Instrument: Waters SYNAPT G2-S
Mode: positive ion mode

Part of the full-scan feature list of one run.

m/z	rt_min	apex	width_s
751.223	10.76	1.2e3	38
324.145	10.76	1.0e3	2
982.263	10.77	9.6e2	4
832.228	10.77	1.9e3	39
630.273	10.77	9.7e2	4
414.163	10.83	1.6e3	38
908.245	10.84	9.9e2	4
417.163	10.85	1.4e3	14
307.125	10.94	9.9e2	5
324.146	10.94	9.7e2	18
760.209	10.94	1.6e3	54
186.056	10.94	1.0e3	9
356.113	10.95	1.0e3	3
515.531	10.99	1.3e3	20
182.079	11.00	3.4e3	275
981.265	11.01	9.2e2	15
409.176	11.02	1.2e3	5
550.246	11.06	1.0e3	16
373.137	11.11	1.8e3	48
226.105	11.11	1.4e3	38
532.238	11.12	1.2e3	4
674.306	11.12	1.0e3	4
415.148	11.12	2.3e3	81
446.130	11.12	1.1e3	7
685.194	11.14	1.3e3	21
833.236	11.17	1.0e3	2
603.279	11.18	9.6e2	2
479.210	11.20	2.0e3	61
630.271	11.21	9.7e2	22
506.208	11.22	1.3e3	2
577.243	11.22	1.1e3	6
417.163	11.22	1.1e3	10
435.174	11.22	1.0e3	15
391.148	11.23	1.1e3	8
532.235	11.24	1.4e3	14
390.164	11.25	1.1e3	9
834.233	11.31	1.1e3	6
603.271	11.31	1.0e3	39
559.234	11.33	1.2e3	13
324.147	11.36	1.1e3	6
430.155	11.38	1.1e3	6
559.239	11.38	1.1e3	2
501.190	11.38	1.0e3	6
488.199	11.38	1.5e3	64
375.093	11.41	9.9e2	3
324.144	11.45	1.2e3	6
466.226	11.46	1.8e3	10
208.094	11.48	1.0e3	8
617.042	11.50	9.3e2	4
446.128	11.55	9.8e2	2
324.146	11.58	1.1e3	14
501.191	11.59	1.3e3	9
430.154	11.59	1.1e3	8
391.148	11.59	1.0e3	11
559.236	11.62	1.1e3	3
572.226	11.62	9.6e2	16
479.209	11.62	2.0e3	19
908.247	11.62	9.6e2	9
329.101	11.63	1.0e3	15
603.266	11.63	1.0e3	3
359.119	11.63	9.4e2	8
760.208	11.64	1.4e3	10
603.271	11.64	1.3e3	11
532.235	11.65	1.9e3	16
630.271	11.65	1.0e3	13
517.165	11.68	9.4e2	6
444.172	11.68	1.2e3	2
832.229	11.69	1.6e3	24
446.129	11.70	1.0e3	9
348.065	11.71	1.3e3	5
577.244	11.71	9.2e2	7
559.234	11.71	1.2e3	17
550.246	11.75	1.2e3	20
414.163	11.76	1.5e3	16
684.195	11.76	1.3e3	5
59.060	11.83	1.1e3	6
466.225	11.83	1.9e3	7
395.190	11.83	1.7e3	9
906.245	11.84	1.0e3	12
751.226	11.85	1.0e3	1
149.025	11.86	1.5e3	10
214.250	11.86	9.6e2	9
833.232	11.87	1.1e3	9
346.306	11.88	1.2e3	38
906.247	11.89	1.0e3	6
446.129	11.91	1.5e3	13
685.193	11.92	1.1e3	12
517.165	11.96	1.3e3	14
486.496	11.97	2.0e3	41
346.306	11.98	1.0e3	20
501.191	11.99	1.4e3	28
375.093	12.00	1.0e3	4
501.188	12.00	1.3e3	2
515.531	12.00	1.1e3	7
501.194	12.09	1.4e3	2
685.193	12.11	9.9e2	12
359.119	12.12	9.6e2	17
390.163	12.13	1.1e3	23
430.155	12.15	1.4e3	23
506.210	12.16	1.1e3	14
532.239	12.16	1.3e3	2
674.308	12.17	9.7e2	4
359.119	12.23	1.1e3	12
391.148	12.31	9.9e2	13
643.260	12.33	9.2e2	1
414.163	12.35	1.4e3	7
603.270	12.36	1.3e3	8
479.210	12.37	2.0e3	75
346.306	12.37	1.1e3	29
684.193	12.39	1.6e3	37
751.221	12.39	1.2e3	3
759.214	12.41	1.5e3	3
432.173	12.43	1.3e3	5
430.159	12.46	1.1e3	5
685.193	12.48	1.0e3	7
362.364	12.50	9.5e2	10
603.266	12.50	1.0e3	2
832.228	12.55	1.2e3	32
186.056	12.55	9.5e2	14
603.272	12.57	1.7e3	19
532.235	12.60	1.9e3	36
674.307	12.60	1.1e3	7
559.235	12.61	1.3e3	16
506.210	12.61	1.1e3	26
390.163	12.63	1.1e3	7
760.209	12.64	1.1e3	20
501.191	12.65	1.5e3	10
833.229	12.65	1.1e3	17
630.271	12.65	1.1e3	13
444.173	12.65	1.0e3	35
408.174	12.65	2.8e3	289
417.162	12.66	1.1e3	5
550.247	12.67	1.3e3	18
577.246	12.67	1.1e3	19
373.137	12.67	1.6e3	118
701.309	12.68	9.9e2	6
391.148	12.68	1.1e3	18
461.200	12.70	1.7e3	18
760.210	12.70	1.3e3	20
517.165	12.71	1.2e3	8
329.102	12.75	1.0e3	9
759.216	12.77	1.0e3	5
674.309	12.86	1.0e3	4
466.226	12.89	1.4e3	22
684.194	12.92	1.3e3	25
630.271	12.94	1.2e3	6
557.222	12.98	1.1e3	3
199.105	13.00	1.1e3	15
428.031	13.02	1.2e3	5
760.213	13.04	1.1e3	10
550.248	13.08	9.6e2	3
417.163	13.09	9.9e2	4
572.227	13.16	1.7e3	69
559.236	13.19	1.1e3	14
674.307	13.20	1.0e3	22
714.300	13.22	1.0e3	9
430.155	13.23	1.3e3	59
760.209	13.28	1.1e3	6
284.329	13.35	1.1e3	2
346.305	13.35	1.2e3	8
186.055	13.36	9.2e2	17
501.191	13.39	1.8e3	18
444.173	13.39	9.9e2	7
832.232	13.39	9.8e2	3
643.269	13.39	1.0e3	2
685.194	13.42	1.1e3	10
428.030	13.42	9.8e2	9
517.165	13.49	1.3e3	41
550.247	13.49	1.1e3	13
588.202	13.51	1.3e3	16
324.146	13.53	1.0e3	9
446.130	13.54	1.4e3	27
603.267	13.65	1.0e3	2
390.163	13.67	9.7e2	20
329.104	13.68	9.3e2	4
685.193	13.73	9.6e2	3
603.274	13.76	1.3e3	1
603.269	13.77	1.4e3	4
550.245	13.78	9.5e2	17
674.307	13.79	1.1e3	33
751.223	13.79	1.1e3	16
284.327	13.86	1.3e3	11
714.299	13.86	1.1e3	13
603.271	13.91	1.3e3	17
659.239	13.91	1.0e3	6
714.299	13.96	1.1e3	20
329.107	14.00	9.3e2	4
466.226	14.00	1.7e3	4
461.193	14.01	1.3e3	2
346.306	14.02	1.3e3	25
395.191	14.03	1.1e3	2
430.155	14.05	1.2e3	19
643.263	14.08	1.4e3	23
186.056	14.18	9.9e2	25
714.304	14.25	1.2e3	1
674.308	14.25	1.2e3	24
346.127	14.27	9.6e2	19
659.239	14.30	1.1e3	3
391.148	14.30	1.0e3	4
559.234	14.34	1.2e3	3
462.183	14.34	9.2e2	2
444.172	14.35	1.0e3	31
432.172	14.35	1.0e3	6
751.222	14.35	9.3e2	12
674.313	14.49	1.2e3	2
414.163	14.52	1.2e3	11
488.198	14.55	1.2e3	27
630.272	14.57	9.3e2	4
395.190	14.60	1.1e3	4
572.220	14.64	9.2e2	4
714.299	14.70	1.1e3	4
643.267	14.71	9.2e2	2
537.261	14.71	9.1e2	2
643.263	14.77	1.3e3	9
550.245	14.77	1.3e3	19
674.303	14.80	1.0e3	3
346.127	14.80	9.8e2	21
395.189	14.83	1.4e3	27
751.220	14.84	1.0e3	13
630.272	14.84	9.9e2	2
348.321	14.87	1.7e3	57
501.189	14.88	1.1e3	2
643.266	14.89	1.1e3	7
572.222	14.91	1.1e3	2
588.201	14.91	1.0e3	10
199.105	14.91	9.8e2	6
751.224	14.92	1.1e3	5
834.223	15.03	1.2e3	1
674.307	15.03	9.5e2	8
687.190	15.05	1.0e3	7
603.274	15.07	1.2e3	6
305.299	15.07	1.2e4	443
212.235	15.13	1.7e3	37
149.025	15.13	1.2e3	30
761.209	15.25	3.8e3	25
487.500	15.25	1.7e3	29
982.268	15.25	1.2e3	7
762.209	15.33	1.7e3	22
515.531	15.34	4.3e3	25
833.229	15.43	1.3e4	23
836.226	15.43	2.6e3	20
832.228	15.46	1.6e4	25
834.227	15.46	1.2e4	24
837.221	15.47	1.4e3	11
910.244	15.58	4.4e3	19
906.246	15.60	2.0e4	23
981.264	15.76	2.3e4	22
980.264	15.76	2.3e4	24
570.588	15.76	1.5e3	25
182.188	15.79	2.5e3	59
1058.279	15.90	6.8e3	30
1054.281	15.95	2.4e4	24
1059.278	15.95	3.6e3	24
355.065	15.95	2.4e3	68
536.156	15.99	1.1e3	19
1130.299	16.03	1.9e4	31
1128.299	16.03	1.7e4	31
1133.297	16.14	3.5e3	29
1129.300	16.15	1.8e4	34
341.013	16.17	9.4e2	31
822.742	16.20	1.0e3	20
1134.296	16.20	1.5e3	31
429.083	16.25	1.3e3	36
752.224	16.26	1.1e3	12
551.495	16.26	9.1e2	5
281.047	16.26	1.5e3	65
796.732	16.26	9.2e2	12
876.786	16.35	9.3e2	16
537.158	16.41	9.5e2	15
550.620	16.41	4.8e3	52
362.361	16.41	1.0e3	7
1133.302	16.47	1.0e3	10
1057.280	16.48	2.5e3	24
551.624	16.58	2.2e3	38
1058.285	16.64	1.6e3	12
983.252	16.77	1.5e3	10
1058.289	16.84	9.4e2	11
149.024	16.94	1.0e3	23
355.067	17.04	1.1e3	12
984.273	17.10	9.4e2	12
835.227	17.11	3.0e3	194
836.226	17.33	1.7e3	74
1132.298	17.75	1.2e3	54
1057.281	17.89	2.6e3	95
1058.281	17.92	1.6e3	53
182.188	18.38	3.0e3	159
281.047	18.38	1.3e3	101
910.244	18.39	1.6e3	14
984.252	18.40	1.2e3	10
836.226	18.59	1.7e3	71
762.208	18.59	1.9e3	138
686.192	18.60	6.6e3	256
612.174	18.60	4.0e3	204
1058.275	18.60	1.6e3	21
947.268	18.65	9.4e2	7
948.270	18.65	9.2e2	9
348.321	18.77	1.3e3	19
240.229	18.80	1.4e3	17
910.239	18.81	1.3e3	21
1132.298	18.81	9.3e2	50
688.190	18.82	1.5e3	74
909.256	18.94	1.0e3	11
1128.285	18.96	1.2e3	4
1058.279	18.97	1.3e3	25
538.156	18.97	1.2e3	102
537.159	19.03	2.2e3	130
613.174	19.03	1.7e3	63
836.232	19.14	9.9e2	10
611.176	19.14	5.3e3	237
335.336	19.20	1.2e3	40
536.158	19.25	3.5e3	220
285.331	19.25	1.1e3	33
687.192	19.26	3.3e3	144
1130.313	19.31	9.4e2	8
1056.289	19.37	1.9e3	3
212.236	19.37	1.1e3	3
1131.308	19.42	1.1e3	3
1130.298	19.60	1.6e3	6
984.257	19.63	9.8e2	14
212.234	19.64	1.2e3	5
388.388	19.68	9.2e2	47
306.302	19.82	1.6e3	90
752.225	19.85	2.0e3	97
538.161	19.87	9.5e2	4
907.251	19.93	2.1e3	6
947.273	19.95	1.7e3	6
873.253	19.95	1.6e3	5
1056.291	19.95	9.3e2	6
1054.290	19.98	1.2e3	6
516.534	20.04	1.3e3	37
1057.287	20.10	1.4e3	4
949.266	20.17	1.1e3	6
1058.279	20.17	1.0e3	52
948.270	20.17	1.0e3	10
762.216	20.22	9.5e2	7
762.207	20.28	1.5e3	19
537.158	20.29	1.5e3	54
910.244	20.29	9.9e2	14
1057.287	20.32	1.6e3	4
688.189	20.37	1.2e3	29
836.225	20.52	1.0e3	38
1129.305	20.67	1.7e3	9
762.199	20.68	9.2e2	6
984.268	20.74	9.8e2	18
836.226	20.78	1.3e3	37
984.261	20.79	1.1e3	13
688.186	20.91	1.0e3	7
115.956	20.92	2.3e3	117
613.177	20.93	1.4e3	7
910.246	20.94	1.2e3	33
1131.297	20.99	1.5e3	47
74.930	20.99	1.1e3	108
836.231	21.20	1.1e3	10
1129.299	21.21	2.1e3	33
335.337	21.21	9.5e2	43
762.208	21.22	1.4e3	44
460.472	21.27	9.5e2	8
1130.297	21.33	2.1e3	9
230.245	21.39	1.1e3	59
1058.279	21.42	1.0e3	35
909.254	21.42	1.1e3	9
1132.296	21.42	9.3e2	39
1057.281	21.55	1.9e3	27
836.226	21.97	1.1e3	24
1130.305	22.04	1.6e3	5
1058.279	22.08	1.1e3	30
1128.298	22.09	2.0e3	234
752.229	22.22	9.7e2	6
516.534	22.31	9.7e2	22
256.961	22.31	1.0e3	24
1131.302	22.58	1.2e3	8
1131.295	22.74	1.5e3	10
983.262	22.74	1.8e3	44
752.230	22.84	9.4e2	8
688.192	22.87	1.1e3	11
836.231	22.89	1.3e3	10
910.243	22.89	1.1e3	17
1058.273	23.11	1.0e3	14
1131.298	23.18	1.3e3	25
1058.281	23.35	1.1e3	10
1056.279	23.39	2.6e3	51
1131.299	23.39	1.3e3	17
1130.309	23.42	1.0e3	6
836.225	23.58	1.2e3	23
1132.298	23.64	1.0e3	11
948.272	23.67	1.0e3	6
1129.306	23.77	1.3e3	3
984.266	23.83	9.4e2	7
910.244	23.95	1.5e3	5
1131.303	23.95	1.1e3	7
836.230	24.00	1.3e3	11
752.222	24.04	1.3e3	8
836.218	24.22	9.2e2	13
1057.284	24.27	1.4e3	6
910.249	24.27	1.0e3	6
1130.285	24.28	1.5e3	5
762.210	24.45	1.0e3	6
835.238	24.75	9.1e2	9
